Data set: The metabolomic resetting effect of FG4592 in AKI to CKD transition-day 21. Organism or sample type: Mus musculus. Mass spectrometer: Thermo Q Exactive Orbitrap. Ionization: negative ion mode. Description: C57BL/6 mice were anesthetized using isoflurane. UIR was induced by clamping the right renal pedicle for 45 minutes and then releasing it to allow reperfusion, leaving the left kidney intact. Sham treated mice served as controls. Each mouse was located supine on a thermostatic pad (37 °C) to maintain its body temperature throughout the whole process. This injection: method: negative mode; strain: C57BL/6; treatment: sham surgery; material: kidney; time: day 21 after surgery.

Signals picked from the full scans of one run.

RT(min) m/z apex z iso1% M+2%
7.38 291.182 4.5e4 - - -
7.38 280.975 3.0e4 - - -
7.39 263.024 3.3e4 - - -
7.40 261.044 4.2e4 - - -
7.41 261.979 2.7e4 - - -
7.42 186.113 1.3e5 1 11 -
7.42 257.069 2.4e4 - - -
7.43 243.078 1.1e5 1 16 -
7.43 213.963 6.4e4 - - -
7.43 445.079 3.0e4 - - -
7.44 212.002 3.4e4 - - -
7.48 267.931 4.2e5 - - -
7.48 269.928 3.6e5 - - -
7.48 244.905 3.4e5 - - -
7.48 133.024 2.0e5 - - -
7.48 87.018 1.7e5 - - -
7.48 410.009 1.3e5 - - -
7.48 250.940 1.2e5 - - -
7.48 271.925 1.2e5 - - -
7.48 252.937 1.2e5 - - -
7.48 412.006 1.1e5 - - -
7.48 246.902 8.1e4 - - -
7.48 422.984 3.9e4 - - -
7.48 200.994 3.7e4 - - -
7.48 254.934 3.0e4 - - -
7.48 414.003 2.8e4 - - -
7.48 290.894 2.4e4 - - -
7.49 149.993 4.7e5 - - -
7.49 446.083 1.2e5 2 40 -
7.49 185.962 1.0e5 - - -
7.49 257.187 2.9e4 - - -
7.49 263.129 2.6e4 - - -
7.49 196.097 2.2e4 - - -
7.50 160.076 4.2e5 1 10 -
7.50 303.993 1.7e5 1 17 -
7.50 272.055 9.0e4 - - -
7.50 240.043 4.0e4 - - -
7.50 218.049 3.7e4 - - -
7.50 378.033 3.4e4 - - -
7.50 409.142 3.3e4 - - -
